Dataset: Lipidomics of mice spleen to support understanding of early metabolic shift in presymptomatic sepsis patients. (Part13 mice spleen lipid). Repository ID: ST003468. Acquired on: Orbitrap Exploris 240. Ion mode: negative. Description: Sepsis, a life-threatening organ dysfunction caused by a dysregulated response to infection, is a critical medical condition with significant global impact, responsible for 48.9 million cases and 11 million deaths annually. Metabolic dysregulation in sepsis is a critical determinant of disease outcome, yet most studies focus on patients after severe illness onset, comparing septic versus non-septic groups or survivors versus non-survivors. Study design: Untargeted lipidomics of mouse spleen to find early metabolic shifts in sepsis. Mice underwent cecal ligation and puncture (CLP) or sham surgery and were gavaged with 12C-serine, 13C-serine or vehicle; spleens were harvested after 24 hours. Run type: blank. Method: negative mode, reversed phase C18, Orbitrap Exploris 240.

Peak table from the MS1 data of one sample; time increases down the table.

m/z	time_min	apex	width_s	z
529.869	18.95	3.0e4	20	-
725.814	18.95	2.1e4	14	-
341.109	18.95	2.1e4	12	-
622.878	18.97	2.2e4	7	-
397.226	18.98	2.3e4	7	-
278.829	18.98	2.2e4	9	-
399.927	18.98	2.1e4	10	-
223.985	18.99	5.6e4	73	-
422.230	18.99	4.0e4	51	-
489.214	18.99	3.2e4	88	-
505.137	18.99	2.8e4	24	-
604.196	18.99	2.6e4	26	-
506.133	18.99	2.5e4	5	-
422.836	18.99	2.3e4	17	-
416.074	18.99	2.2e4	18	-
337.205	19.00	2.9e4	52	-
301.863	19.00	2.9e4	37	-
327.180	19.00	2.7e4	16	-
589.842	19.02	2.5e4	9	-
293.179	19.03	5.5e4	45	-
248.922	19.03	2.9e4	28	-
220.871	19.03	2.5e4	38	-
867.808	19.03	2.2e4	12	-
475.857	19.04	2.3e4	10	-
665.844	19.05	2.3e4	6	-
239.067	19.08	2.7e4	46	-
451.852	19.08	2.5e4	15	-
456.132	19.08	2.2e4	15	-
535.289	19.08	2.2e4	14	-
521.913	19.08	2.1e4	29	-
303.913	19.09	2.6e4	28	-
354.849	19.09	2.3e4	20	-
809.849	19.10	2.1e4	3	-
320.875	19.11	2.7e4	61	-
486.903	19.11	2.5e4	10	-
626.253	19.11	2.4e4	11	-
453.925	19.11	2.4e4	10	-
381.868	19.12	3.4e4	30	-
643.787	19.12	2.5e4	14	-
543.162	19.12	2.4e4	18	-
387.114	19.12	2.2e4	5	-
274.982	19.13	3.0e4	74	-
226.978	19.13	2.3e4	12	-
277.067	19.13	2.3e4	28	-
561.840	19.14	2.8e4	12	-
411.881	19.14	2.6e4	5	-
241.946	19.14	2.5e4	29	-
519.838	19.14	2.4e4	15	-
313.164	19.14	2.4e4	18	-
341.913	19.14	2.3e4	29	-
323.997	19.15	3.0e4	25	-
358.860	19.15	2.9e4	15	-
410.956	19.15	2.8e4	45	-
530.866	19.15	2.3e4	12	-
300.920	19.15	2.2e4	7	-
494.245	19.16	2.8e4	3	-
786.843	19.16	2.6e4	17	-
634.890	19.17	2.3e4	13	-
505.137	19.19	2.8e4	28	-
427.862	19.19	2.4e4	59	-
266.968	19.19	2.3e4	24	-
383.143	19.20	3.4e4	57	-
596.840	19.20	2.7e4	6	-
372.902	19.20	2.2e4	4	-
415.836	19.20	2.1e4	5	-
558.811	19.21	3.7e4	25	-
666.060	19.21	2.9e4	29	-
385.139	19.21	2.3e4	7	-
341.109	19.21	2.2e4	7	-
475.858	19.21	2.2e4	11	-
637.834	19.21	2.1e4	4	-
384.862	19.22	3.1e4	11	-
258.916	19.22	3.0e4	11	-
575.801	19.22	2.7e4	18	-
498.784	19.22	2.6e4	14	-
289.890	19.22	2.3e4	18	-
617.226	19.22	2.1e4	8	-
399.927	19.23	2.4e4	12	-
416.846	19.23	2.1e4	14	-
316.909	19.24	2.3e4	30	-
327.180	19.25	2.4e4	11	-
747.806	19.25	2.3e4	14	-
622.878	19.26	2.6e4	8	-
424.178	19.26	2.4e4	9	-
628.795	19.27	2.6e4	36	-
373.836	19.27	2.3e4	7	-
734.828	19.27	2.3e4	18	-
365.140	19.28	5.1e4	80	-
762.773	19.28	2.3e4	7	-
664.827	19.30	3.0e4	6	-
626.253	19.30	2.7e4	7	-
543.162	19.30	2.4e4	6	-
626.548	19.30	2.3e4	19	-
587.106	19.30	2.2e4	6	-
456.132	19.31	3.0e4	11	-
583.118	19.31	2.6e4	97	-
587.827	19.31	2.5e4	7	-
380.159	19.32	3.5e4	23	-
655.816	19.32	3.0e4	14	-
232.932	19.33	3.5e4	12	-
732.814	19.33	2.4e4	9	-
242.176	19.33	2.4e4	12	-
417.899	19.33	2.2e4	17	-
805.624	19.33	2.1e4	5	-
326.903	19.35	5.2e4	5	-
396.891	19.36	2.2e4	18	-
525.144	19.36	2.1e4	7	-
284.899	19.37	2.7e4	79	-
411.881	19.37	2.5e4	9	-
586.810	19.37	2.5e4	13	-
436.895	19.37	2.4e4	14	-
341.913	19.37	2.2e4	12	-
311.944	19.38	3.2e4	14	-
351.942	19.38	2.9e4	14	-
659.824	19.38	2.3e4	10	-
519.838	19.38	2.3e4	15	-
495.850	19.38	2.2e4	34	-
345.172	19.38	2.1e4	12	-
711.776	19.38	2.1e4	5	-
723.802	19.39	2.3e4	6	-
802.817	19.39	2.2e4	7	-
342.969	19.40	2.5e4	41	-
544.861	19.40	2.4e4	14	-
247.890	19.40	2.3e4	5	-
459.326	19.40	2.1e4	18	-
565.834	19.42	3.5e4	48	-
554.213	19.42	3.3e4	57	-
339.915	19.42	3.3e4	23	-
394.175	19.43	3.2e4	91	-
265.886	19.43	2.6e4	24	-
574.177	19.43	2.3e4	13	-
584.814	19.44	3.6e4	17	-
494.245	19.44	2.5e4	7	-
507.814	19.44	2.5e4	5	-
433.128	19.44	2.3e4	3	-
410.162	19.45	4.6e4	70	-
657.828	19.45	2.5e4	9	-
508.877	19.45	2.4e4	10	-
517.842	19.46	4.8e4	42	-
490.824	19.46	3.0e4	55	-
560.809	19.46	2.9e4	13	-
385.879	19.46	2.8e4	24	-
596.164	19.46	2.3e4	11	-
654.799	19.46	2.1e4	6	-
585.830	19.47	5.2e4	14	-
301.863	19.47	2.5e4	6	-
876.824	19.47	2.5e4	9	-
622.878	19.48	2.3e4	6	-
609.558	19.49	4.8e4	7	-
305.216	19.49	4.4e4	46	-
784.828	19.49	2.9e4	9	-
417.899	19.49	2.6e4	13	-
344.997	19.49	2.3e4	22	-
606.195	19.49	2.2e4	20	-
349.944	19.50	3.8e4	17	-
498.784	19.51	3.2e4	37	-
313.165	19.51	2.9e4	17	-
554.890	19.51	2.9e4	34	-
866.793	19.51	2.4e4	20	-
303.852	19.51	2.2e4	13	-
791.793	19.51	2.2e4	9	-
776.813	19.53	4.2e4	8	-
520.872	19.53	3.9e4	8	-
221.903	19.53	3.0e4	46	-
478.943	19.53	2.9e4	13	-
316.909	19.53	2.7e4	14	-
352.854	19.53	2.2e4	15	-
720.790	19.54	3.8e4	13	-
697.817	19.54	2.5e4	6	-
545.187	19.55	2.4e4	14	-
659.826	19.55	2.3e4	6	-
248.969	19.55	2.1e4	10	-
460.865	19.56	2.7e4	13	-
825.823	19.56	2.4e4	11	-
364.940	19.56	2.2e4	5	-
723.803	19.57	3.1e4	5	-
422.230	19.57	3.0e4	34	-
535.289	19.57	2.8e4	19	-
248.952	19.57	2.7e4	82	-
651.877	19.57	2.2e4	13	-
624.861	19.57	2.2e4	7	-
543.162	19.58	2.6e4	11	-
928.836	19.58	2.1e4	7	-
529.146	19.59	4.8e4	64	-
308.907	19.59	2.3e4	14	-
459.327	19.59	2.2e4	8	-
725.815	19.59	2.1e4	4	-
699.812	19.60	2.6e4	14	-
654.798	19.60	2.4e4	5	-
349.912	19.60	2.4e4	66	-
604.196	19.60	2.4e4	14	-
514.164	19.60	2.3e4	14	-
779.825	19.61	2.9e4	20	-
444.940	19.61	2.3e4	14	-
486.903	19.62	3.5e4	36	-
354.910	19.62	2.3e4	16	-
384.897	19.64	4.6e4	58	-
410.956	19.64	4.2e4	7	-
840.789	19.64	4.1e4	33	-
788.777	19.64	3.6e4	54	-
492.821	19.64	3.5e4	64	-
618.222	19.64	2.9e4	59	-
284.899	19.64	2.9e4	23	-
316.936	19.64	2.4e4	8	-
341.109	19.64	2.3e4	26	-
606.195	19.64	2.2e4	5	-
629.828	19.65	3.1e4	27	-
694.785	19.65	2.9e4	52	-
724.800	19.65	2.5e4	5	-
400.926	19.65	2.3e4	16	-
478.390	19.66	3.9e4	122	-
544.185	19.67	5.2e4	87	-
361.872	19.67	3.7e4	57	-
252.927	19.67	3.0e4	24	-
427.862	19.67	2.9e4	7	-
664.827	19.67	2.8e4	10	-
877.834	19.67	2.6e4	6	-
575.801	19.68	2.6e4	6	-
665.844	19.69	4.2e4	8	-
402.885	19.69	2.7e4	44	-
615.844	19.69	2.6e4	5	-
626.253	19.69	2.5e4	16	-
440.890	19.69	2.4e4	13	-
333.135	19.69	2.2e4	7	-
245.893	19.70	3.0e4	16	-
316.909	19.70	2.2e4	7	-
288.859	19.71	3.9e4	18	-
574.177	19.71	2.9e4	4	-
728.828	19.71	2.2e4	3	-
523.850	19.72	2.3e4	16	-
316.874	19.72	2.3e4	25	-
701.809	19.73	3.0e4	39	-
677.546	19.73	2.9e4	8	-
588.825	19.73	2.7e4	6	-
735.844	19.73	2.6e4	7	-
475.857	19.73	2.6e4	26	-
733.831	19.73	2.4e4	5	-
784.830	19.73	2.4e4	5	-
264.030	19.74	4.3e4	110	-
857.778	19.74	2.6e4	18	-
301.863	19.74	2.4e4	11	-
657.888	19.76	2.9e4	14	-
723.804	19.76	2.8e4	7	-
514.164	19.76	2.7e4	5	-
264.934	19.76	2.6e4	43	-
852.816	19.76	2.4e4	4	-
524.867	19.76	2.3e4	6	-
456.878	19.77	3.2e4	26	-
643.789	19.77	2.6e4	7	-
344.997	19.77	2.6e4	11	-
596.839	19.77	2.6e4	12	-
437.892	19.77	2.3e4	5	-
422.837	19.77	2.1e4	6	-
565.834	19.78	3.5e4	13	-
727.812	19.78	2.8e4	9	-
803.832	19.78	2.7e4	14	-
934.783	19.78	2.3e4	5	-
659.825	19.79	3.4e4	33	-
390.880	19.79	3.3e4	44	-
370.887	19.81	3.1e4	12	-
340.899	19.81	3.1e4	77	-
248.952	19.81	3.0e4	12	-
622.878	19.81	2.8e4	14	-
383.189	19.81	2.3e4	18	-
504.885	19.81	2.1e4	4	-
854.830	19.82	3.1e4	16	-
236.930	19.82	2.3e4	27	-
529.869	19.83	3.5e4	20	-
707.844	19.83	3.5e4	16	-
830.761	19.83	2.1e4	5	-
524.866	19.84	2.6e4	4	-
396.891	19.84	2.4e4	10	-
239.067	19.84	2.3e4	23	-
725.816	19.84	2.3e4	9	-
478.944	19.84	2.2e4	6	-
322.904	19.85	2.1e4	9	-
918.806	19.87	3.1e4	23	-
420.899	19.87	3.0e4	41	-
547.957	19.87	2.5e4	8	-
769.798	19.87	2.3e4	7	-
944.810	19.87	2.2e4	8	-
734.829	19.88	3.6e4	36	-
424.177	19.88	3.0e4	9	-
651.106	19.88	2.6e4	7	-
604.196	19.88	2.6e4	11	-
512.927	19.88	2.2e4	5	-
546.182	19.89	3.7e4	61	-
677.545	19.89	2.9e4	4	-
802.817	19.89	2.5e4	7	-
688.832	19.89	2.4e4	5	-
250.145	19.89	2.3e4	5	-
698.799	19.89	2.2e4	5	-
506.861	19.89	2.1e4	7	-
342.969	19.90	4.1e4	53	-
722.786	19.91	2.6e4	6	-
274.982	19.91	2.6e4	27	-
456.132	19.91	2.5e4	7	-
248.969	19.91	2.2e4	9	-
230.900	19.92	5.2e4	104	-
596.839	19.92	3.6e4	11	-
522.195	19.92	3.4e4	152	-
318.937	19.92	2.6e4	10	-
554.890	19.92	2.3e4	3	-
654.799	19.93	2.9e4	6	-
383.189	19.93	2.1e4	4	-
696.782	19.94	3.3e4	9	-
844.801	19.94	3.0e4	8	-
394.175	19.94	2.7e4	6	-
203.060	19.94	2.6e4	4	-
546.931	19.94	2.5e4	10	-
433.128	19.94	2.4e4	12	-
487.305	19.94	2.2e4	5	-
444.939	19.94	2.1e4	11	-
524.866	19.95	3.0e4	17	-
535.289	19.95	2.7e4	30	-
341.913	19.95	2.6e4	9	-
408.886	19.95	2.2e4	36	-
637.833	19.96	2.6e4	6	-
239.067	19.96	2.5e4	33	-
815.794	19.97	3.6e4	25	-
254.917	19.97	2.8e4	9	-
514.164	19.97	2.3e4	12	-
902.756	19.97	2.2e4	4	-
216.937	19.99	3.7e4	21	-
486.903	19.99	3.2e4	13	-
733.831	19.99	2.2e4	10	-
443.896	19.99	2.2e4	5	-
583.118	20.00	4.0e4	13	-
634.890	20.00	3.8e4	24	-
561.840	20.00	3.6e4	30	-
724.800	20.00	3.0e4	9	-
241.946	20.00	2.9e4	5	-
307.922	20.00	2.7e4	17	-
396.891	20.00	2.6e4	3	-
323.997	20.00	2.5e4	4	-
463.895	20.01	4.0e4	18	-
847.813	20.01	2.6e4	8	-
644.853	20.01	2.2e4	3	-
528.852	20.03	3.4e4	8	-
588.825	20.03	3.2e4	11	-
683.829	20.03	2.5e4	3	-
601.804	20.03	2.4e4	6	-
288.936	20.03	2.3e4	11	-
277.067	20.03	2.2e4	7	-
265.887	20.03	2.2e4	7	-
554.890	20.04	3.7e4	10	-
802.815	20.04	3.4e4	7	-
656.813	20.04	3.3e4	5	-
252.927	20.04	2.7e4	24	-
655.814	20.05	2.7e4	22	-
501.115	20.05	2.2e4	15	-
427.862	20.05	2.1e4	8	-
529.869	20.06	4.5e4	16	-
315.877	20.06	4.1e4	79	-
702.878	20.06	3.4e4	24	-
624.861	20.06	2.9e4	5	-
522.914	20.06	2.3e4	5	-
531.883	20.07	3.8e4	29	-
626.798	20.07	3.7e4	78	-
707.845	20.07	3.2e4	7	-
508.877	20.07	2.6e4	4	-
221.843	20.07	2.6e4	5	-
870.805	20.07	2.4e4	11	-
400.927	20.07	2.4e4	5	-
386.861	20.07	2.1e4	5	-
461.159	20.08	5.6e4	155	-
727.812	20.08	3.2e4	12	-
697.815	20.08	3.0e4	14	-
334.897	20.08	2.3e4	5	-
419.320	20.09	4.4e4	49	-
456.879	20.09	3.2e4	62	-
574.849	20.09	2.4e4	7	-
350.928	20.11	4.5e4	23	-
543.846	20.11	4.0e4	41	-
543.874	20.11	3.6e4	22	-
770.865	20.11	3.2e4	5	-
370.886	20.11	3.2e4	16	-
844.802	20.11	3.0e4	5	-
349.912	20.11	3.0e4	35	-
924.753	20.11	2.7e4	3	-
316.936	20.11	2.6e4	8	-
792.788	20.11	2.1e4	5	-
574.177	20.11	2.1e4	11	-
867.808	20.12	4.5e4	40	-
789.789	20.12	3.9e4	28	-
451.851	20.12	2.7e4	16	-
723.803	20.12	2.7e4	12	1
245.893	20.12	2.6e4	15	-
583.891	20.12	2.5e4	8	-
488.829	20.12	2.2e4	12	-
444.939	20.13	2.7e4	20	-
277.067	20.13	2.6e4	8	-
490.824	20.14	2.8e4	16	-
328.904	20.14	2.4e4	14	-
519.839	20.14	2.2e4	7	-
383.865	20.15	3.3e4	62	-
842.788	20.15	2.7e4	30	-
385.879	20.15	2.6e4	10	-
546.931	20.15	2.4e4	5	-
511.885	20.15	2.3e4	6	-
